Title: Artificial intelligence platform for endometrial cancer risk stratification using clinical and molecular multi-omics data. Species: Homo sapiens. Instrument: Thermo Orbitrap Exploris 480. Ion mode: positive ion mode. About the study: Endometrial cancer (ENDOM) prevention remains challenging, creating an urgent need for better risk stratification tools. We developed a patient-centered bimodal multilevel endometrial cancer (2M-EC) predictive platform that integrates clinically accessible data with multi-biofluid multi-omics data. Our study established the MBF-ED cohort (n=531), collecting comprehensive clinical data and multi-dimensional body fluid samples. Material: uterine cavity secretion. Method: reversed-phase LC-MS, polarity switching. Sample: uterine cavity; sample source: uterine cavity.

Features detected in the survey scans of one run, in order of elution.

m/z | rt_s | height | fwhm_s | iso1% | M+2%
823.439 | 268 | 1.1e6 | 4 | 74 | -
682.362 | 268 | 1.1e6 | 3 | 37 | -
520.229 | 268 | 1.1e6 | 3 | 91 | -
798.814 | 268 | 9.8e5 | 3 | 107 | -
795.809 | 268 | 9.4e5 | 5 | 97 | -
622.401 | 269 | 6.8e6 | 4 | 36 | 6
423.275 | 269 | 5.4e6 | 3 | 36 | -
828.516 | 269 | 3.3e6 | 3 | 39 | -
414.762 | 269 | 2.8e6 | 4 | 46 | -
787.824 | 269 | 1.8e6 | 4 | 68 | -
460.312 | 269 | 1.6e6 | 5 | 28 | -
862.386 | 269 | 1.1e6 | 5 | - | -
833.472 | 269 | 9.3e5 | 3 | - | -
525.551 | 269 | 8.5e5 | 4 | 99 | -
598.799 | 269 | 7.9e6 | 4 | 61 | -
494.285 | 269 | 3.6e6 | 3 | 52 | -
551.797 | 269 | 1.7e6 | 4 | 67 | -
609.790 | 269 | 1.5e6 | 5 | 64 | -
249.170 | 269 | 1.2e6 | 5 | - | -
211.144 | 269 | 8.6e5 | 3 | - | -
276.181 | 269 | 8.2e5 | 6 | - | -
541.286 | 270 | 5.0e6 | 3 | 52 | -
475.326 | 270 | 1.5e6 | 4 | - | -
1005.455 | 270 | 1.2e6 | 5 | 46 | -
465.286 | 270 | 1.1e6 | 4 | - | -
453.343 | 270 | 1.0e6 | 3 | - | -
726.388 | 270 | 8.6e5 | 3 | - | -
445.288 | 271 | 6.7e6 | 3 | 40 | -
721.432 | 271 | 3.5e6 | 3 | 30 | -
436.775 | 271 | 2.7e6 | 3 | - | -
872.542 | 271 | 2.3e6 | 3 | 52 | -
115.075 | 271 | 1.7e6 | 6 | - | -
549.283 | 271 | 1.1e6 | 8 | - | -
231.159 | 271 | 1.1e6 | 5 | - | -
877.498 | 271 | 9.3e5 | 3 | - | -
552.276 | 271 | 8.2e5 | 4 | - | -
666.427 | 271 | 6.3e6 | 4 | 34 | 7
333.717 | 271 | 1.3e6 | 3 | - | -
670.358 | 271 | 1.0e6 | 3 | - | -
487.297 | 271 | 9.3e5 | 3 | 56 | -
74.060 | 272 | 3.6e6 | 52 | - | -
826.084 | 272 | 1.0e6 | 5 | 83 | -
562.343 | 272 | 8.3e5 | 5 | 53 | -
220.048 | 273 | 1.1e7 | 3 | 10 | 32
467.301 | 273 | 8.4e6 | 3 | 51 | -
82.537 | 273 | 2.6e6 | 142 | - | -
458.788 | 273 | 2.6e6 | 3 | 44 | -
504.338 | 273 | 1.9e6 | 5 | 30 | -
916.568 | 273 | 1.7e6 | 4 | 42 | -
530.283 | 273 | 1.7e6 | 3 | - | -
470.761 | 273 | 1.5e6 | 3 | 50 | -
469.779 | 273 | 1.0e6 | 3 | 77 | -
383.233 | 273 | 9.1e5 | 3 | - | -
251.126 | 273 | 8.9e5 | 6 | - | -
744.321 | 273 | 5.3e6 | 3 | 68 | -
710.453 | 273 | 4.4e6 | 4 | 38 | 8
765.459 | 273 | 1.9e6 | 3 | 45 | -
275.049 | 273 | 1.7e6 | 5 | - | -
355.730 | 273 | 1.7e6 | 4 | - | -
755.311 | 273 | 1.5e6 | 4 | 60 | -
606.369 | 273 | 1.3e6 | 5 | 56 | -
364.244 | 273 | 1.2e6 | 3 | - | -
584.357 | 273 | 1.0e6 | 5 | 49 | -
715.409 | 273 | 8.4e5 | 3 | - | -
752.305 | 273 | 7.9e5 | 4 | - | -
960.594 | 274 | 1.7e6 | 3 | 36 | -
872.383 | 274 | 1.5e6 | 5 | 58 | -
872.132 | 274 | 1.5e6 | 3 | 107 | -
548.782 | 274 | 1.4e6 | 8 | - | -
489.314 | 275 | 1.1e7 | 4 | 42 | -
155.070 | 275 | 3.1e6 | 3 | - | -
480.801 | 275 | 2.6e6 | 3 | 54 | -
327.189 | 275 | 2.1e6 | 5 | 18 | -
491.792 | 275 | 2.0e6 | 3 | 39 | -
111.044 | 275 | 2.0e6 | 4 | - | -
234.134 | 275 | 9.5e5 | 3 | - | -
988.751 | 275 | 7.9e5 | 3 | - | -
754.479 | 275 | 3.4e6 | 4 | 38 | -
548.364 | 275 | 2.4e6 | 4 | 25 | -
386.257 | 275 | 1.7e6 | 3 | 32 | -
628.383 | 275 | 1.4e6 | 5 | 57 | -
305.207 | 275 | 1.3e6 | 5 | - | -
809.485 | 275 | 1.3e6 | 3 | - | -
413.759 | 275 | 1.3e6 | 3 | 40 | -
266.137 | 275 | 1.0e6 | 3 | - | -
574.801 | 275 | 9.7e5 | 5 | - | -
988.501 | 275 | 9.1e5 | 8 | - | -
535.665 | 275 | 8.1e5 | 9 | 70 | -
511.327 | 276 | 1.3e7 | 4 | 47 | -
502.814 | 276 | 2.9e6 | 3 | 45 | -
513.805 | 276 | 2.2e6 | 3 | - | -
463.706 | 276 | 1.8e6 | 5 | 56 | -
650.396 | 276 | 1.7e6 | 5 | 54 | -
377.743 | 276 | 1.4e6 | 4 | 40 | -
180.978 | 276 | 1.3e6 | 114 | - | -
1004.621 | 276 | 1.2e6 | 4 | 42 | -
309.254 | 276 | 1.0e6 | 3 | - | -
781.368 | 276 | 8.1e5 | 3 | 83 | -
267.168 | 277 | 8.3e5 | 3 | - | -
535.818 | 277 | 2.2e6 | 3 | 56 | -
408.270 | 277 | 2.0e6 | 5 | 48 | -
672.409 | 277 | 1.5e6 | 4 | 53 | -
399.756 | 277 | 1.2e6 | 5 | - | -
435.772 | 277 | 9.3e5 | 5 | 56 | -
210.110 | 278 | 1.0e7 | 4 | 11 | -
170.118 | 278 | 6.7e6 | 4 | 10 | -
524.827 | 278 | 2.5e6 | 4 | 52 | -
798.505 | 278 | 1.9e6 | 4 | 38 | -
142.123 | 278 | 1.8e6 | 3 | - | -
232.092 | 278 | 1.2e6 | 3 | - | -
153.091 | 278 | 1.1e6 | 3 | - | -
124.112 | 278 | 9.0e5 | 3 | - | -
107.086 | 278 | 8.3e5 | 3 | - | -
304.212 | 279 | 5.4e6 | 4 | 13 | -
450.040 | 279 | 5.3e6 | 5 | 17 | 11
215.049 | 279 | 2.7e6 | 5 | - | -
592.391 | 279 | 2.1e6 | 5 | 33 | -
445.084 | 279 | 1.9e6 | 5 | - | -
367.042 | 279 | 1.5e6 | 5 | - | -
694.422 | 279 | 1.2e6 | 5 | 73 | -
214.144 | 279 | 1.1e6 | 4 | - | -
125.096 | 279 | 9.9e5 | 4 | - | -
254.137 | 279 | 9.8e5 | 3 | - | -
300.178 | 279 | 5.9e6 | 7 | 14 | -
339.047 | 279 | 4.2e6 | 5 | 19 | 9
278.196 | 279 | 2.8e6 | 7 | 18 | -
546.840 | 279 | 2.6e6 | 3 | 51 | -
557.831 | 279 | 2.5e6 | 4 | 61 | -
842.531 | 279 | 1.4e6 | 3 | 33 | -
457.785 | 279 | 1.2e6 | 4 | - | -
138.055 | 279 | 8.6e5 | 3 | - | -
430.283 | 280 | 2.2e6 | 4 | 45 | -
88.023 | 280 | 1.4e6 | 49 | - | -
716.435 | 280 | 9.2e5 | 5 | 84 | -
759.845 | 280 | 8.3e5 | 4 | - | -
361.139 | 281 | 1.4e7 | 4 | 19 | -
579.844 | 281 | 2.8e6 | 3 | 70 | -
568.853 | 281 | 2.7e6 | 4 | 55 | -
383.121 | 281 | 2.4e6 | 4 | - | -
636.418 | 281 | 2.0e6 | 4 | 25 | -
314.194 | 281 | 1.4e6 | 7 | - | -
349.246 | 281 | 1.3e6 | 4 | - | -
479.799 | 281 | 1.2e6 | 4 | - | -
452.296 | 281 | 2.4e6 | 4 | 42 | -
840.951 | 281 | 2.2e6 | 4 | 87 | -
292.212 | 281 | 1.0e6 | 5 | - | -
738.448 | 281 | 9.9e5 | 3 | 60 | -
327.264 | 281 | 9.7e5 | 4 | - | -
251.186 | 282 | 1.4e7 | 7 | 15 | -
601.858 | 282 | 3.1e6 | 4 | 58 | -
590.867 | 282 | 2.8e6 | 3 | 45 | -
117.091 | 282 | 2.0e6 | 7 | - | -
560.970 | 282 | 1.1e6 | 3 | 93 | -
289.141 | 282 | 1.0e6 | 7 | - | -
400.257 | 282 | 9.0e5 | 4 | - | -
271.116 | 283 | 2.5e6 | 4 | - | -
175.133 | 283 | 1.1e6 | 7 | - | -
252.157 | 283 | 8.4e5 | 4 | - | -
735.738 | 283 | 3.9e6 | 5 | 130 | -
414.597 | 283 | 2.9e6 | 3 | 57 | -
623.870 | 283 | 2.9e6 | 4 | 60 | -
665.854 | 283 | 2.9e6 | 3 | 54 | -
808.833 | 283 | 2.7e6 | 5 | 80 | -
420.273 | 283 | 2.6e6 | 3 | - | -
612.880 | 283 | 2.2e6 | 4 | 71 | -
474.309 | 283 | 1.8e6 | 3 | 52 | -
552.307 | 283 | 1.5e6 | 3 | - | -
680.444 | 283 | 1.2e6 | 4 | - | -
819.822 | 283 | 9.7e5 | 6 | 101 | -
99.531 | 283 | 9.6e5 | 21 | - | -
90.526 | 284 | 2.7e6 | 115 | - | -
238.144 | 284 | 1.8e6 | 7 | - | -
552.557 | 284 | 1.4e6 | 4 | - | -
328.296 | 284 | 1.2e6 | 3 | - | -
919.955 | 284 | 1.2e6 | 3 | 85 | -
523.825 | 284 | 1.2e6 | 3 | 71 | -
176.023 | 284 | 9.4e5 | 96 | - | -
255.074 | 284 | 8.5e5 | 3 | - | -
233.092 | 284 | 8.4e5 | 4 | - | -
434.949 | 285 | 4.3e6 | 4 | 64 | -
645.883 | 285 | 3.2e6 | 3 | 75 | -
429.273 | 285 | 3.0e6 | 4 | 72 | -
779.896 | 285 | 2.9e6 | 3 | 84 | -
634.893 | 285 | 1.7e6 | 4 | 59 | -
423.597 | 285 | 1.4e6 | 3 | - | -
520.267 | 285 | 9.6e5 | 3 | 99 | -
545.554 | 285 | 1.4e7 | 4 | 3 | -
545.303 | 285 | 1.2e7 | 4 | 90 | -
449.624 | 285 | 7.5e6 | 3 | 52 | -
734.062 | 285 | 5.1e6 | 4 | 124 | -
546.056 | 285 | 4.4e6 | 4 | - | -
304.212 | 285 | 3.0e6 | 4 | - | -
1089.600 | 285 | 2.7e6 | 3 | 102 | -
569.270 | 285 | 2.1e6 | 5 | 108 | -
853.400 | 285 | 2.0e6 | 4 | 100 | -
741.390 | 285 | 1.9e6 | 3 | 94 | -
656.906 | 285 | 1.9e6 | 4 | 56 | -
80.786 | 285 | 1.9e6 | 4 | - | -
80.749 | 285 | 1.7e6 | 4 | - | -
496.322 | 285 | 1.5e6 | 3 | 62 | -
